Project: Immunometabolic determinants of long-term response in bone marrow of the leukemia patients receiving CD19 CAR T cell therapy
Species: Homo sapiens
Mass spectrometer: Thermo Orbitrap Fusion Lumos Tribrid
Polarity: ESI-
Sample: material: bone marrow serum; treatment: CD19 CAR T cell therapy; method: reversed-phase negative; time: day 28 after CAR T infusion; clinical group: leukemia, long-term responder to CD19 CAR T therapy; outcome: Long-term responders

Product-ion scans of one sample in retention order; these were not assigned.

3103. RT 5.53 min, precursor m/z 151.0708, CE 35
88.066 100
106.077 66
86.051 32
151.070 11
44.998 5
107.050 3

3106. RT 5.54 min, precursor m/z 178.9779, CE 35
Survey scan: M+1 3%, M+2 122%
44.998 100
90.998 43
134.987 23
47.008 21
59.013 4
92.995 3
84.990 3

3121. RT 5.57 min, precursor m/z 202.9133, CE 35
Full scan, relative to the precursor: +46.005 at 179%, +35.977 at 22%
75.005 100
44.998 68
84.872 49
128.875 47
63.074 44

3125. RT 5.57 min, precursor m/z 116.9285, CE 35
99.925 100
116.928 62
73.029 11

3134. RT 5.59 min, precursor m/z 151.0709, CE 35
88.066 100
106.077 75
86.051 45
151.070 10
58.915 3
80.950 3
61.066 3
109.897 3
71.063 3

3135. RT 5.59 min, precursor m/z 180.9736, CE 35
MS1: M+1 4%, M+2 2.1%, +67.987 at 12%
44.998 100
92.993 46
92.919 30
49.003 28
136.983 21
112.985 5
68.995 5
90.904 4
136.909 3

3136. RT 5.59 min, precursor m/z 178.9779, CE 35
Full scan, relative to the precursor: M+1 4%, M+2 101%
44.998 100
90.998 47
134.987 23
47.008 22
92.995 6
59.013 4
71.014 4
84.990 3

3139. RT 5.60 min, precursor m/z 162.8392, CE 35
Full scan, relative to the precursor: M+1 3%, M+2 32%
118.992 100
162.839 75
118.918 71
44.998 56
134.913 43
114.868 18
92.995 17
105.882 14
40.920 14
41.070 13

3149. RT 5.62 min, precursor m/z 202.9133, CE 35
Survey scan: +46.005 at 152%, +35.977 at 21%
44.998 100
75.005 81
42.018 62
116.948 60
41.030 56

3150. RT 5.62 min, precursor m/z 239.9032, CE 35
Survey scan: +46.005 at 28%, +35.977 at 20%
103.019 100
174.018 91
149.907 82
151.923 81
202.858 81
58.053 81
133.887 79
148.914 77
90.968 75
52.019 71

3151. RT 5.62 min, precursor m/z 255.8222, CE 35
219.845 100
116.993 15
156.004 15
65.036 14
71.900 14

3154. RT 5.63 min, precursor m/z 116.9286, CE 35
99.925 100
116.928 56
73.029 12

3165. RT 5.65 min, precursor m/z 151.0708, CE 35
88.066 100
106.077 69
86.051 34
151.070 10
44.998 5
54.987 3

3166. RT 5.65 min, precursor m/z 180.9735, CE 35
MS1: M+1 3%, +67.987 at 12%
44.998 100
92.993 43
49.003 27
92.919 19
136.983 19
68.995 7
90.904 6
112.985 5

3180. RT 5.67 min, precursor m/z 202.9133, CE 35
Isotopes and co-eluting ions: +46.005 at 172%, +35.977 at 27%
178.294 100
75.005 37
50.728 33
44.998 31
184.504 31
63.367 27
55.800 26
73.652 25
47.824 25
70.411 25
51.617 25
101.018 25
110.749 24
68.567 24

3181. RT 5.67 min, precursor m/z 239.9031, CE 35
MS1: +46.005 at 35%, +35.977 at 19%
149.623 100
149.613 82
149.633 64
149.604 52
149.642 34
149.659 25
149.596 22
167.918 19
149.667 19
149.649 17
149.579 17
178.300 17
149.587 16
56.611 16

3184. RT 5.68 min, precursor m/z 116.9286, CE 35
99.925 100
116.928 62
71.050 27
73.029 12

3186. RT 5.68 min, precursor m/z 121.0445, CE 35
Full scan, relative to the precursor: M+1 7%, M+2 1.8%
77.054 100
75.008 19
92.026 16
121.044 10
102.027 5

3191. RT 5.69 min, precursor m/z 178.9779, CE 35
44.998 100
90.998 49
134.987 26
47.008 19
92.995 8
84.990 5
68.995 4

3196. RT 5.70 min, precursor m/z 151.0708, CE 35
88.066 100
106.077 68
86.051 36
151.070 10
107.050 4

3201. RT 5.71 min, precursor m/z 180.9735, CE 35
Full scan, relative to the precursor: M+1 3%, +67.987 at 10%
44.998 100
92.993 44
92.919 28
49.003 25
136.983 20
112.985 7
68.995 5
90.904 4

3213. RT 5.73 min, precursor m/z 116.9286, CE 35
71.050 100
99.925 27
116.928 16
73.029 3

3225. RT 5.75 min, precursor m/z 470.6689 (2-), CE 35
283.140 100
185.056 96
128.035 90
470.667 81
265.129 70
397.183 49
461.663 46
141.066 40
167.045 20
462.163 18
137.071 17
452.657 14
127.051 13
609.226 11

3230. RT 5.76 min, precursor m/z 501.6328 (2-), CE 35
483.620 100
358.015 84
283.140 74
185.056 68
265.129 58
492.626 47
484.121 40
397.183 37
474.615 36
128.035 34
246.983 27
141.066 25
264.993 20
493.127 19

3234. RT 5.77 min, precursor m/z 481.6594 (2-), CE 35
481.658 100
283.140 49
265.129 41
472.653 26
397.183 21
451.107 18
128.035 15
336.080 10
433.096 10
548.123 10
137.071 9
473.153 9
207.038 8
127.051 8

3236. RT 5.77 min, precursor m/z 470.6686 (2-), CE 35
185.056 100
128.035 99
283.140 85
462.164 75
265.129 60
141.066 43
397.183 40
284.143 39
398.186 30
462.664 30
266.133 26
186.059 23
453.159 21
167.045 19

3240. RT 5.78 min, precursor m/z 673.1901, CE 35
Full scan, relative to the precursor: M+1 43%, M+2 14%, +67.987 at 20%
469.098 100
210.983 89
340.040 80
237.014 35
153.962 30
283.019 28
301.030 22
228.014 19
171.972 18
203.082 8
265.009 5
209.975 5
228.994 4
340.018 4

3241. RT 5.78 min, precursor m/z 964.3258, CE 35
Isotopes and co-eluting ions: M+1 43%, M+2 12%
451.108 100
433.097 42
336.080 35
548.124 32
128.035 30
964.325 29
207.038 21
283.140 18
292.091 18
318.070 15
265.129 13
203.043 13
434.081 12
225.049 12

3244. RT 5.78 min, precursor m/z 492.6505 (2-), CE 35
492.649 100
265.129 42
283.140 40
329.025 33
357.019 26
311.014 21
149.619 20
446.122 19
473.090 17
149.629 16
397.183 14
207.038 12
149.609 12
358.062 11

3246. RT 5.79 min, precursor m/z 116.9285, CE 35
99.925 100
116.928 60
71.050 25
73.029 14

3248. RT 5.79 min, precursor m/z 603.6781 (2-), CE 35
178.294 100
492.626 72
501.631 42
283.139 27
265.129 24
358.015 20
483.619 16
891.186 16
178.303 15
1090.742 13
149.778 11
192.889 11
161.247 10
113.465 10

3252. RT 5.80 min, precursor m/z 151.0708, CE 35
88.066 100
106.077 72
86.051 36
151.070 7
44.998 5
41.998 3

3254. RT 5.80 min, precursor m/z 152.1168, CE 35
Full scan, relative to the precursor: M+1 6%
44.998 100
95.112 70
128.937 70
136.091 65
46.979 65

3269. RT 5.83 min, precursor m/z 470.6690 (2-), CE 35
283.140 100
128.035 90
185.056 83
265.129 70
470.667 49
462.155 36
461.662 35
141.066 34
397.182 33
167.045 20
526.140 18
380.156 16
137.071 15
127.050 15

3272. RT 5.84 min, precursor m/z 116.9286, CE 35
99.925 100
116.928 54
71.050 14
73.029 13

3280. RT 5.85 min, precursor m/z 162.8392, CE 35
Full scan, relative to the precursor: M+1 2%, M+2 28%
118.992 100
44.998 58
162.838 49
118.918 42
92.995 28
134.913 26
57.034 14
117.895 14
82.990 13
65.077 11

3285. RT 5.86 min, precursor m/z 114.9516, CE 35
114.951 100
97.931 49
68.995 39
44.998 23
47.002 18
41.998 8
59.013 7
84.004 6
53.062 6
70.934 6

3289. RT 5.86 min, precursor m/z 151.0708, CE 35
88.066 100
106.077 65
86.051 37
151.070 8
44.998 5

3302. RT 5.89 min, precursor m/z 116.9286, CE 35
99.925 100
116.928 60
73.029 13
71.050 9
59.013 3

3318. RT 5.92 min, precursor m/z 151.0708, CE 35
88.066 100
106.077 81
86.051 39
151.070 13
44.998 5
47.937 3

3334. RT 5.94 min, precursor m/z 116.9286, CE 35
99.925 100
116.928 60
73.029 11
71.050 6

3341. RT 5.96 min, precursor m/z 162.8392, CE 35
118.992 100
44.998 42
92.995 32
162.838 27
118.918 25
119.050 17
134.913 16
94.993 10
66.999 10

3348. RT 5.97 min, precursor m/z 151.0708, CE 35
88.066 100
106.077 83
86.051 44
151.070 10
44.998 6
149.001 4
91.060 4
83.026 3
49.968 3

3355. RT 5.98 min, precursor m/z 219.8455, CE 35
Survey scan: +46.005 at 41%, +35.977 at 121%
129.867 100
219.844 41
184.876 22
83.050 22
93.909 18
134.138 15
67.024 15
108.866 14
205.775 14
192.223 13
60.960 13
124.150 13
90.927 13
47.049 12

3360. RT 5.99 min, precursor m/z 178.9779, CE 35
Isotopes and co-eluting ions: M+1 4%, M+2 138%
44.998 100
90.998 42
134.987 24
47.008 19
92.995 6
94.993 3

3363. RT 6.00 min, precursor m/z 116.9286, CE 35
99.925 100
116.928 57
73.029 11
71.050 6

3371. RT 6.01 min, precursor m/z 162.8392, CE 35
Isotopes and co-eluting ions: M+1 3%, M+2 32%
118.992 100
44.998 56
118.918 38
162.838 30
92.995 28
134.913 22
110.135 10
149.805 10
150.122 10

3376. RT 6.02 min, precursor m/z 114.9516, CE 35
114.951 100
97.931 49
68.995 43
47.002 35
41.998 14
44.998 13
41.003 9
41.005 8

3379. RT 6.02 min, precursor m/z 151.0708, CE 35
88.066 100
106.077 79
86.051 39
151.070 12
44.998 6
63.003 4
107.050 3

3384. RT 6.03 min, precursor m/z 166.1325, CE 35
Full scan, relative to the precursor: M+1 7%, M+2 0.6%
124.121 100
166.132 8
122.142 5
41.003 3

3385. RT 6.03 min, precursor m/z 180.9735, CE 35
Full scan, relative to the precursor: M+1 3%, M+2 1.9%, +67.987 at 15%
44.998 100
92.993 44
49.003 27
92.919 24
136.983 16
68.995 6
112.985 5
90.904 5

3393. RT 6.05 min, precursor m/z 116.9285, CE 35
99.925 100
116.928 53
73.029 10
71.050 5

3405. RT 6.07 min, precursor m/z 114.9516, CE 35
114.951 100
97.931 62
68.995 48
44.998 31
47.002 26
41.998 16
94.987 10

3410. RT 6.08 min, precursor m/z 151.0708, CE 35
88.066 100
106.077 64
86.051 37
151.070 10
44.998 5

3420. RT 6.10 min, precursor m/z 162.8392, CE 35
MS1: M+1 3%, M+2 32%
118.992 100
44.998 42
162.838 40
92.995 32
118.918 31
145.890 11
134.913 10
143.103 10
74.931 9
66.929 8
41.003 8

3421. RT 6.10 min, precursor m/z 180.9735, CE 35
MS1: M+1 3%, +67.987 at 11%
44.998 100
92.993 34
49.003 24
92.919 21
136.983 16
68.995 6
90.904 6
112.985 5

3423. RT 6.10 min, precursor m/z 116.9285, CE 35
99.925 100
116.928 55
73.029 10
71.050 4

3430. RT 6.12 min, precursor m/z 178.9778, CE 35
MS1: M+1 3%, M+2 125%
44.998 100
90.998 40
134.987 25
47.008 17
92.995 10
68.995 6
94.993 4
84.990 4
90.924 3
121.852 3

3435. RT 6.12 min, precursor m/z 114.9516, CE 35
114.951 100
97.931 59
68.995 45
44.998 26
47.002 25
41.998 13
59.013 7
66.999 6

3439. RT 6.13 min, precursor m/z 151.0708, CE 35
88.066 100
106.077 66
86.051 38
151.070 12
44.998 6

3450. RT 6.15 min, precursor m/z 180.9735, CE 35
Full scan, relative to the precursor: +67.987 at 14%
44.998 100
92.993 40
49.004 26
92.919 24
136.983 16
68.995 7
112.985 6
90.904 5

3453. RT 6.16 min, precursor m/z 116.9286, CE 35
99.925 100
116.928 65
73.029 12
71.050 4

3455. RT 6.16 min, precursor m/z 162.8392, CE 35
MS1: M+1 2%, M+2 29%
118.992 100
162.838 43
44.998 35
92.995 26
134.913 15
118.918 15
119.050 12
41.003 10
66.999 9
48.944 9
49.008 9
67.026 9
57.995 9
49.908 8

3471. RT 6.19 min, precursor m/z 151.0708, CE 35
88.066 100
106.077 64
86.051 38
151.070 12
44.998 6

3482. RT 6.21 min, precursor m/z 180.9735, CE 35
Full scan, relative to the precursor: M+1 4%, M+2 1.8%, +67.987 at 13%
44.998 100
92.993 44
49.004 25
92.919 25
136.983 18
90.904 6
68.995 5
112.985 4

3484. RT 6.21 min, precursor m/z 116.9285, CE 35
99.925 100
116.928 58
73.029 10
71.050 3

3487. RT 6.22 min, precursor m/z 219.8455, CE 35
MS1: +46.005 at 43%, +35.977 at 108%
149.625 100
149.615 91
149.634 62
129.867 57
149.606 54
149.597 33
178.297 30
149.642 29
149.588 22
149.580 21
149.652 20
149.661 19
219.845 19
149.494 16

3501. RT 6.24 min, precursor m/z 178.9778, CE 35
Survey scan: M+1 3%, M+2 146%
44.998 100
90.998 39
134.987 23
47.008 22
92.995 15
68.995 8
84.990 7
90.924 4
94.993 4
150.953 3
119.927 3
136.901 3

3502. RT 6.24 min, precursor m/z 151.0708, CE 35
88.066 100
106.077 76
86.051 39
151.070 11
44.998 5
52.925 4

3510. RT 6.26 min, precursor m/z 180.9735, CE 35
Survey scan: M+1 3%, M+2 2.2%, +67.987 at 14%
44.998 100
92.993 56
92.919 42
49.003 28
136.983 21
90.904 12
68.995 7
112.985 3

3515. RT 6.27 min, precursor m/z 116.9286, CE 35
99.925 100
116.928 55
73.029 8

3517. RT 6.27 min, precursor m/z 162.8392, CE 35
118.992 100
92.995 41
162.839 38
44.998 37
134.913 29
118.918 28
119.050 15
66.999 13
127.019 11
142.992 10
155.930 9
94.994 9
58.926 9
42.983 7

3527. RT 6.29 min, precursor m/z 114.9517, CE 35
114.951 100
97.931 73
68.995 52
44.998 27
47.002 27
41.998 13
71.014 12
66.999 10
108.938 7

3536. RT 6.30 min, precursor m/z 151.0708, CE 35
88.066 100
106.077 77
86.051 46
151.070 13
44.998 5
56.075 3
113.154 3
43.921 3

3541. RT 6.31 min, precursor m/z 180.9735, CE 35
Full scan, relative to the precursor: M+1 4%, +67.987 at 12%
44.998 100
92.993 47
92.919 31
49.003 25
136.983 18
68.995 8
90.904 7
112.985 5

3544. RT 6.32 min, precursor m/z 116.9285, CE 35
99.925 100
116.928 60
73.029 8

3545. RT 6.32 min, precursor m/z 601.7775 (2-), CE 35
601.775 100
184.072 26
592.770 23
166.062 18
202.083 10
491.225 8
554.267 5
593.271 5
983.454 4
131.082 4
241.094 4
173.104 3
583.765 3
500.230 3

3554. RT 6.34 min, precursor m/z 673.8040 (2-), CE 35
673.801 100
664.796 16
184.072 16
665.297 8
346.136 6
241.094 4
298.115 4
554.267 4
178.296 4
983.453 4
166.062 4
491.224 3
128.035 2
173.104 2

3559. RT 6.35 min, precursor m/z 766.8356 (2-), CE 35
766.833 100
757.828 37
758.330 35
184.072 12
748.824 7
704.792 7
241.094 6
749.323 6
554.268 5
983.456 5
705.293 5
695.786 4
689.786 4
714.298 3

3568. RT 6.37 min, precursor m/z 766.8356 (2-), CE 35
758.329 100
768.337 56
758.830 55
184.072 31
178.301 23
749.323 22
759.331 17
241.093 15
984.457 14
705.293 14
554.266 13
178.290 12
749.828 10
696.287 9

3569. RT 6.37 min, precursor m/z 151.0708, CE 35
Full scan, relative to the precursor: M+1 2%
88.066 100
106.077 71
86.051 44
151.070 11
108.021 9
44.998 5
109.029 4
71.928 3
83.028 3

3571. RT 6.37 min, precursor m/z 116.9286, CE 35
99.925 100
116.928 60
73.029 10

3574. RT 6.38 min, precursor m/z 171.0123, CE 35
79.957 100
114.951 95
107.050 38
98.956 29
171.011 28
96.941 17
142.946 16
44.998 16
68.995 15
126.880 15
92.995 13
82.962 8
104.995 6
82.993 6

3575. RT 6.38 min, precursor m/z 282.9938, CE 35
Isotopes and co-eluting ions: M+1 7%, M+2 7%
114.951 100
98.956 49
142.946 45
96.940 26
129.055 22
211.008 21
154.946 17
162.987 16
165.003 16
183.013 8
128.967 6
208.992 6
192.998 5
170.941 3

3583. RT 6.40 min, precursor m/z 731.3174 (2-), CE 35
731.315 100
722.812 30
722.311 29
184.072 14
713.802 10
241.094 8
704.793 7
705.293 6
554.268 6
983.457 6
713.305 5
714.299 5
695.787 4
166.062 4

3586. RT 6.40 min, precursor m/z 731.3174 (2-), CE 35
722.812 100
732.819 64
723.312 54
184.072 35
714.302 24
705.294 22
723.813 20
241.094 17
713.806 16
984.459 16
696.288 13
705.795 12
166.062 11
554.268 11

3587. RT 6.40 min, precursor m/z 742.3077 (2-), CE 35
742.305 100
733.801 25
733.300 23
576.249 11
184.072 10
724.791 6
178.295 5
715.783 5
241.093 5
1005.438 4
716.282 4
724.295 4
554.267 4
435.123 4

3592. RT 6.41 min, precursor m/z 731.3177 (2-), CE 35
732.819 100
723.313 74
733.320 34
723.813 32
178.295 28
184.072 24
714.801 24
705.794 15
714.307 14
696.789 10
241.093 9
985.461 9
724.313 8
715.301 8

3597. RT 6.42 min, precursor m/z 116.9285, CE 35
99.925 100
116.928 59
73.029 9

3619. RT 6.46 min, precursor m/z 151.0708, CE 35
88.066 100
106.077 82
86.051 38
151.070 13
44.998 6
108.022 4
107.049 3

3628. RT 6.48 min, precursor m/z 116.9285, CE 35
99.925 100
116.928 59
73.029 7
